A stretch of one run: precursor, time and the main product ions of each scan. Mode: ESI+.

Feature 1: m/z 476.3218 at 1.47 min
476.3203:999;
441.3188:69;
432.1994:17;
431.1696:60;
393.2200:33;
364.1836:21;
313.2686:15;
310.1512:15;
88.1156:25;
74.0986:513

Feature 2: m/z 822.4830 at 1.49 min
822.4850:64;
420.2576:158;
403.2326:999;
361.2218:103;
329.1597:317;
273.0960:84;
259.1538:61;
217.0345:38;
213.0757:36;
185.0795:44

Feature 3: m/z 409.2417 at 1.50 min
409.2433:999;
392.2912:91;
367.2225:49;
349.2161:63;
349.1672:212;
311.1681:44;
293.1611:40;
267.1651:108;
191.0893:77;
149.0242:68

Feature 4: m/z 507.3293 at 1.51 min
496.3395:134;
490.2296:138;
478.3274:22;
459.2458:44;
447.1596:31;
425.2122:999;
365.1933:50;
184.0733:28

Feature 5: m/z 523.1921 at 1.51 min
441.1894:999;
425.2143:121;
185.0760:160;
184.0727:631;
125.0007:29

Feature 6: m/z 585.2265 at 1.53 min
585.2248:999;
526.2415:118;
525.2389:12;
498.3445:111;
497.3438:43;
496.3464:35;
457.1505:20;
299.1429:13;
184.0728:14;
104.1065:27

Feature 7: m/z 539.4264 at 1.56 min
521.4200:999;
518.3215:102;
503.4142:249;
485.2547:173;
459.2541:144;
457.3953:168;
441.1948:223;
405.3758:203;
391.3556:155;
379.2837:283

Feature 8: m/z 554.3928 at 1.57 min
554.3953:138;
496.3420:999;
478.3280:84;
184.0746:122;
104.1087:26

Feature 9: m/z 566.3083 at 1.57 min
566.3107:999;
549.2885:671;
429.1903:171;
415.2119:195;
325.1200:119;
307.1179:99;
297.1338:185;
235.1431:95;
133.0640:251;
119.0846:350

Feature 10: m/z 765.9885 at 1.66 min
730.1599:63;
644.1949:29;
618.2079:29;
561.3076:41;
544.3387:117;
534.3010:201;
519.3223:150;
518.3230:999;
459.2493:226;
104.1066:83

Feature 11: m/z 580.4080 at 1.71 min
580.4042:159;
531.2772:50;
522.3549:999;
504.3440:51;
184.0732:100;
104.1076:21;
88.1127:23

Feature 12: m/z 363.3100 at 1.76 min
363.3148:579;
346.0127:999;
303.1725:326;
302.0152:195;
258.0336:223;
242.9901:155;
195.1219:847;
133.0875:164;
112.0982:195;
89.0600:192

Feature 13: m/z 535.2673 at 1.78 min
535.2728:999;
518.2600:26;
518.2298:33;
491.2349:19;
476.2289:32;
475.2996:40;
453.1824:19;
435.1684:30;
414.9942:24;
59.0627:110

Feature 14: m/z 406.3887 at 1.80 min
406.3871:970;
389.1901:40;
346.0247:37;
323.2091:81;
88.1130:999

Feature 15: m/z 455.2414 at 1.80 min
455.2424:999;
438.3602:35;
414.2532:34;
397.2055:33;
368.2296:80;
263.1316:54;
187.0986:110;
133.0663:115;
119.0861:647;
100.1095:33

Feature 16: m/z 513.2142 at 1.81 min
513.2147:425;
457.1528:999;
393.1828:23;
250.9849:100

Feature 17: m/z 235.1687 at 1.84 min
220.1237:999;
219.1369:33;
219.1199:68;
218.1113:38;
205.0993:279;
202.0735:42;
190.0766:69;
189.0718:28;
179.1066:143;
57.0728:44

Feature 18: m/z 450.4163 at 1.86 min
450.4147:482;
433.3606:72;
433.3448:144;
433.1548:999;
432.3556:144;
321.0280:72;
319.1965:124;
305.1956:81;
88.1126:638;
59.0626:113

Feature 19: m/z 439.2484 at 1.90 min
439.2472:623;
379.2155:169;
320.1950:33;
319.1947:999;
263.1279:50;
207.1016:53;
135.0795:47;
133.0652:28

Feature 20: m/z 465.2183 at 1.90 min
465.2191:231;
331.1483:450;
313.1361:117;
299.1249:87;
281.1104:100;
259.0107:350;
237.1647:321;
235.1479:999;
220.1236:296;
119.0859:110

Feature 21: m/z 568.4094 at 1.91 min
568.4067:167;
510.3542:999;
492.3444:63;
184.0729:112;
104.1072:21

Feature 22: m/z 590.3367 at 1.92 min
590.3353:938;
532.3384:103;
491.2332:220;
473.2653:50;
435.1690:999;
379.1111:43;
229.0025:202;
183.0429:57;
100.1129:59

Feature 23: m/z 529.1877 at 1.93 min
529.1884:999;
492.3468:22;
473.1263:747

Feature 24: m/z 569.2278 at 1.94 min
569.2297:999;
511.3587:937;
510.3530:117;
493.3489:60;
185.0763:20;
184.0735:82

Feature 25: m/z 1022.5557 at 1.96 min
1022.5570:285;
532.3380:999;
473.2588:38

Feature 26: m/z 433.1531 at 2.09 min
433.1557:999;
377.0929:207;
335.1800:122;
321.0300:127;
279.1142:80;
271.2054:54;
244.9979:51;
223.0522:80;
215.1429:41;
147.1177:40

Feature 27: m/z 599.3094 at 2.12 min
599.3107:999;
531.2744:622;
470.2292:42;
411.1848:28;
397.2022:70;
263.1288:45;
219.1710:54;
133.0647:38;
119.0859:130;
69.0472:79

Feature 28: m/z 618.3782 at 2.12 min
618.3768:999;
616.4083:42;
531.2733:101;
119.0860:23;
88.1134:736

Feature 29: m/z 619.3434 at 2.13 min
617.4064:24;
532.2784:70;
89.1165:230;
88.1134:999

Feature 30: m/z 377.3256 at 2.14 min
321.0297:641;
318.1852:123;
256.9645:694;
223.0512:151;
195.1226:999;
177.1108:104;
147.0197:247;
133.0858:308;
98.9766:100;
89.0598:280

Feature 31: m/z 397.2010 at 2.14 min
397.1981:999;
380.3368:35;
296.1981:29;
263.1271:123;
207.1018:21;
199.1102:17;
135.0795:44;
133.0667:34;
119.0855:484;
111.0459:18

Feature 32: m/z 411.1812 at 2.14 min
411.1815:999;
393.1931:31;
310.1694:31;
304.7155:27;
304.6949:53;
296.1879:57;
277.1059:82;
243.1007:31;
133.0648:710;
105.0717:55

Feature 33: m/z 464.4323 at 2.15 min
464.4318:999;
447.3363:30;
446.3237:20;
446.3030:37;
429.3281:29;
390.2744:18;
310.3071:51;
292.3004:90;
171.1374:363;
88.1133:663

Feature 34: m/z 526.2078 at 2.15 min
526.2114:108;
509.4072:61;
509.1838:999;
453.1261:125;
397.0600:28;
327.2004:116;
223.0520:46;
185.0762:35;
184.0724:82;
133.0847:29

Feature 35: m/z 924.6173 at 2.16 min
924.6182:158;
531.2720:46;
394.3535:999;
377.3267:634;
195.1227:290

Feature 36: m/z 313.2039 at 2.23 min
295.1955:999;
239.0738:20;
205.0873:136;
149.0239:460;
91.0553:295

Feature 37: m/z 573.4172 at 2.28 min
573.4205:999;
555.4571:40;
555.4321:100;
555.3444:45;
515.2591:36;
513.3208:29;
513.2196:53;
453.1925:120;
453.1655:34;
317.1875:346

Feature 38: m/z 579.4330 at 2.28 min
579.4320:999;
561.4757:107;
534.2800:68;
533.2685:31;
524.3754:58;
323.2756:24;
322.2715:24;
301.2118:489;
133.0670:27;
119.0855:36

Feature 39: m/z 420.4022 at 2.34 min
403.3072:932;
403.2385:219;
385.2969:365;
329.1627:153;
325.0363:124;
313.0071:95;
185.0790:163;
171.1377:999;
129.0194:119;
88.1135:276

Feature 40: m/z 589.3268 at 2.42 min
589.3275:999;
531.2736:8;
306.2481:6;
59.0634:121

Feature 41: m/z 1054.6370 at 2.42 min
1054.6455:514;
590.3241:56;
546.3480:23;
524.3746:999;
524.2825:85;
523.2609:21

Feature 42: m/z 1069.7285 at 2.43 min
1069.7354:988;
1009.7920:235;
1009.7001:176;
1009.6462:999;
1009.4691:235;
929.1337:225;
765.4001:460;
546.3390:274;
504.3140:803;
504.2850:194

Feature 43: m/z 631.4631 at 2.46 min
631.4577:999;
629.4464:7;
546.3535:26;
532.2775:65;
531.2784:13;
487.2859:9;
327.2264:315;
119.0875:14;
101.1093:19;
100.1127:14

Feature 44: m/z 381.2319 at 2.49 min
381.2307:108;
340.1799:22;
322.2125:29;
321.2109:999

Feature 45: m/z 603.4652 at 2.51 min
603.4687:907;
545.4296:24;
543.1213:24;
321.2098:999;
101.1052:25;
73.0788:26;
59.0631:31

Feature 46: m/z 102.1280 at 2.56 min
102.1298:999;
60.0841:318;
60.0477:659;
58.0674:22

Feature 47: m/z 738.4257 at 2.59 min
738.4222:999;
637.3030:126;
581.2406:42;
525.1786:10;
102.1287:316;
102.0909:11;
101.1087:10;
100.1135:8;
60.0830:7

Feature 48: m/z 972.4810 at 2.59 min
972.4822:225;
655.3340:41;
654.3320:318;
638.3096:131;
637.3057:999;
581.2430:147;
525.1844:21

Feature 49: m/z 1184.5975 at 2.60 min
1184.5979:382;
637.3051:47;
548.3004:149;
531.2735:999;
411.1805:32;
397.2021:57;
307.1170:21;
119.0855:30

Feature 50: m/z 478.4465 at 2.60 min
478.4485:999;
461.3580:21;
88.1139:865

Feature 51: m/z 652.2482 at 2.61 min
645.3209:43;
644.3317:108;
643.3325:78;
635.4879:34;
635.3492:60;
635.2886:999;
570.2382:98;
531.2618:24;
220.1814:20;
184.0771:91

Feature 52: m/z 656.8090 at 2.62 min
656.8107:385;
654.3311:180;
640.3154:560;
639.3130:779;
638.3074:132;
637.3065:999;
584.2493:178;
583.2495:310;
582.2438:105;
581.2420:364

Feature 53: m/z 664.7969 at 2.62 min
664.7980:153;
656.2919:30;
655.3259:42;
654.3298:281;
638.3285:29;
638.3004:73;
637.3052:999;
582.2576:23;
581.2405:322;
525.1794:81

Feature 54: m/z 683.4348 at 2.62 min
683.4360:999;
642.3101:89;
638.3086:837;
582.2466:394;
554.2869:238;
526.1808:101;
498.2189:184;
442.1605:78;
219.1757:450;
163.1125:153

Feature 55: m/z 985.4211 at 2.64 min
985.4246:972;
676.2671:156;
675.2617:999;
660.2891:116;
659.2875:889;
637.3000:25

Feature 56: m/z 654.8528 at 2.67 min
638.3090:999;
637.3062:280;
582.2471:318;
581.2435:164;
526.1844:70;
525.1813:54;
393.0865:20;
337.0244:22

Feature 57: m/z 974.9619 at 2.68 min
974.9595:705;
660.2950:166;
659.2843:779;
655.3323:52;
654.3338:220;
638.3043:112;
637.3057:999;
582.2507:66;
581.2390:68;
581.2241:49

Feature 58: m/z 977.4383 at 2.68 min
977.4333:999;
696.3497:86;
675.2715:85;
675.2553:146;
660.2791:70;
659.2844:965;
553.2643:90;
532.2803:101;
369.3045:201;
341.2603:218

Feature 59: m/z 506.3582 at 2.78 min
506.3617:999;
489.2896:32;
489.2374:37;
489.2130:91;
433.1593:126;
377.1001:57;
377.0834:25;
321.0258:67;
279.1047:24;
88.1135:472

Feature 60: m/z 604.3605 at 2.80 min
604.3620:999;
568.2561:6;
531.2749:143;
323.2819:7;
307.1142:10;
184.0744:10;
133.0675:14;
119.0858:31;
88.1164:7;
74.0977:175

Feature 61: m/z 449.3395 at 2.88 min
449.3419:999;
431.3520:59;
414.3510:29;
366.2155:14;
350.3435:67;
59.0640:424

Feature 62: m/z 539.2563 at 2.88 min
539.2556:999;
483.1911:110;
253.1216:39;
231.0785:61;
175.0148:90;
159.0805:251;
133.0664:14;
131.0843:33;
131.0508:14;
107.0505:39

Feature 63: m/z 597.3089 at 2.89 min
597.3090:999;
579.4970:34;
544.3733:75;
537.2822:39;
455.1375:63;
404.3609:236;
403.3563:64;
281.2511:31;
137.0590:57;
59.0625:70

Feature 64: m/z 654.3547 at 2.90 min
637.3051:999;
581.2432:357;
525.1767:75;
393.0834:23

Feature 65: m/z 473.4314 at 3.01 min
473.4321:856;
413.2644:254;
411.9558:40;
88.1134:999;
88.0890:28;
59.0636:93

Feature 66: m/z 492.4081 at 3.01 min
492.4041:917;
475.2963:782;
475.1792:71;
419.2359:337;
363.1696:651;
307.1142:176;
269.1654:71;
251.0489:146;
102.1285:999;
88.1137:87

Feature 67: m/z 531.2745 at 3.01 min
531.2744:999;
411.1815:93;
397.2014:134;
307.1185:62;
263.1281:127;
243.1000:22;
237.1637:17;
235.1470:37;
133.0652:119;
119.0862:603

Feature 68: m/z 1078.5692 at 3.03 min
1078.5541:154;
548.3025:109;
531.2748:999;
411.1819:25;
397.2046:51;
119.0865:25

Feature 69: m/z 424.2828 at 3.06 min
424.2820:729;
407.3540:243;
407.3359:322;
389.2786:113;
323.2278:449;
239.1478:999;
237.1550:106;
133.0843:110;
89.0592:129;
88.1146:125

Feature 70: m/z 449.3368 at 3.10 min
449.3400:999;
432.3484:34;
431.3405:18;
414.3447:24;
389.2579:144;
389.2342:28;
367.2823:362;
315.2238:27;
104.9906:19;
59.0624:484

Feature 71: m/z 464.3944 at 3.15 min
447.1245:844;
429.1045:331;
423.3301:383;
423.2072:365;
382.2219:832;
368.2801:613;
341.1946:999;
341.0193:606;
88.1103:325;
74.0980:542

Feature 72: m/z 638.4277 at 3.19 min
638.4266:999;
621.3166:121;
620.2996:6;
582.2477:21;
565.2588:8;
553.2546:6;
294.2019:8;
59.0627:139

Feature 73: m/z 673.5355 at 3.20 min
673.5344:687;
613.5084:57;
389.2617:55;
367.2821:179;
329.2435:999

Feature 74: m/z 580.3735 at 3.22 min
563.3572:28;
562.5167:70;
562.4767:162;
545.4808:222;
527.4761:68;
524.3042:54;
236.1035:64;
219.1749:999;
203.1444:68;
163.1120:76

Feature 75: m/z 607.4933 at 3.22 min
607.4958:951;
323.2248:999;
262.9757:32

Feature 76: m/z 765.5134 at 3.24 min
765.5033:419;
705.4625:999;
705.4244:71;
678.4603:79;
481.2141:66;
421.3680:481;
421.2994:57;
421.2227:78;
413.2603:54;
367.2866:168

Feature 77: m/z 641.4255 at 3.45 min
582.3991:156;
582.3702:34;
458.3905:139;
414.2728:56;
413.2644:169;
250.1889:44;
250.1727:110;
219.1733:999;
111.0980:86;
111.0896:49

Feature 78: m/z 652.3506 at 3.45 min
652.3554:999;
635.2751:18;
616.1508:34;
590.3127:18;
590.2613:18;
581.4781:18;
262.1266:9;
262.1117:6;
250.1766:12;
88.1127:200

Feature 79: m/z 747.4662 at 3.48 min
747.4673:686;
730.4420:246;
674.3798:370;
618.3173:999;
600.3099:46;
562.2504:425;
506.1928:459;
382.1432:46;
276.0946:110;
177.0922:55

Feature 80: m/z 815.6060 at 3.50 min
815.6020:662;
797.5770:31;
755.3854:30;
753.7067:30;
649.7128:28;
629.8270:56;
425.3243:267;
425.2120:124;
413.2682:999;
184.0746:39

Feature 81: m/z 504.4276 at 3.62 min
504.4304:503;
469.3562:43;
446.3769:421;
428.3654:999;
391.2809:73;
353.2137:44;
337.2150:41;
187.1503:34;
165.0913:56;
88.1135:57

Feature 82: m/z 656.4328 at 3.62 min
656.4337:999;
639.4317:23;
639.3579:37;
639.3068:347;
638.3164:29;
596.4088:30;
583.2499:77;
413.2696:25;
266.1726:51;
88.1133:122

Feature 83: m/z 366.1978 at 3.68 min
366.1950:207;
349.2948:96;
349.2850:46;
308.2113:34;
306.1384:77;
283.1516:66;
279.0919:999;
201.0433:99;
139.0823:43;
88.1128:478

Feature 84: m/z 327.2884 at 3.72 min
327.2881:267;
310.1685:238;
309.2834:565;
251.0502:195;
251.0022:755;
215.0252:308;
174.9937:804;
152.0605:245;
98.9853:999;
88.1108:244

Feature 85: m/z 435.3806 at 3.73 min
435.3794:999;
417.3799:72;
352.2278:66;
352.2007:33;
352.1855:33;
348.3210:33;
229.0058:66;
100.1060:79;
91.0559:25;
88.1136:307

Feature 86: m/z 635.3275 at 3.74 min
635.3314:999;
579.2657:186;
572.1882:16;
523.2009:169;
467.1471:43;
279.1201:16;
271.2081:24;
219.1726:28;
173.1504:16;
163.1083:16

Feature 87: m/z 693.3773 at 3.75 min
693.3726:999;
633.4604:28;
633.4089:19;
633.1993:37;
546.7118:26;
507.7637:126;
413.2719:78;
347.2456:35;
174.1315:15;
59.0641:55

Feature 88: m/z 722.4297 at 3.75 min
722.4373:999;
705.4704:72;
662.2539:76;
607.5569:139;
607.4963:79;
607.4850:91;
598.2540:72;
536.7434:68;
413.2685:591;
88.1127:176

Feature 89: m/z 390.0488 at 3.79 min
373.3162:999;
355.3210:456;
355.2950:291;
349.0638:339;
348.9887:376;
345.9807:612;
307.1753:200;
301.9970:187;
273.9676:278;
88.1128:284

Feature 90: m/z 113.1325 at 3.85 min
71.0634:999

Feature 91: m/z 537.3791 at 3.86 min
537.3838:659;
519.4647:54;
519.3599:90;
403.3077:999;
385.2963:737;
239.2380:98;
147.0643:63;
129.0521:78;
119.0864:53;
69.0395:57

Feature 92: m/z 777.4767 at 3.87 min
777.4795:999;
742.4492:106;
704.3885:238;
686.3755:72;
648.3282:532;
592.2662:108;
524.2759:295;
219.1741:589;
179.1061:124;
163.1107:66

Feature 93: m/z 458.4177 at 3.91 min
458.4201:833;
398.2947:168;
397.2935:23;
381.3087:46;
286.1742:26;
88.1132:999

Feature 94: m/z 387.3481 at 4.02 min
369.3378:999;
346.3151:60;
339.3251:85;
327.0767:284;
285.2789:78;
267.2687:106;
173.1290:216;
88.1135:85;
85.0661:313;
59.0647:58

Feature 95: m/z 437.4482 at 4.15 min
437.4466:783;
392.2888:874;
377.3210:202;
350.3416:254;
280.1636:118;
279.1565:113;
167.0358:101;
150.0252:231;
149.0233:521;
88.1130:999

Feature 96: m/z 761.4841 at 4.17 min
761.4835:999;
744.4623:104;
632.3264:14;
219.1738:656;
184.0728:14;
179.1062:32

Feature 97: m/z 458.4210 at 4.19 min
458.4195:899;
441.3351:38;
441.3122:38;
398.2947:799;
315.1831:45;
286.1710:69;
285.1690:73;
173.0441:51;
155.0334:65;
88.1136:999

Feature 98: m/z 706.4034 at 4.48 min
706.3974:999;
689.5562:16;
689.4719:18;
671.5444:53;
452.3335:22;
415.3048:84;
414.2998:48;
413.2622:28;
184.0707:41;
88.1133:132

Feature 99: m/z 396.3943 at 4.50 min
396.3935:809;
379.3574:63;
379.3197:27;
361.3540:32;
338.3412:55;
313.1693:39;
309.1913:34;
154.0339:24;
88.1121:51;
59.0629:999

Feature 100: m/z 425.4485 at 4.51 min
425.4466:375;
408.3369:43;
407.3955:27;
338.2135:49;
239.1503:67;
237.1305:24;
102.1294:88;
101.1097:29;
88.1131:999;
88.0773:49

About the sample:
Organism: Homo sapiens
Method: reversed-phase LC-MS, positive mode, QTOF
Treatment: rest
Material: plasma
Clinical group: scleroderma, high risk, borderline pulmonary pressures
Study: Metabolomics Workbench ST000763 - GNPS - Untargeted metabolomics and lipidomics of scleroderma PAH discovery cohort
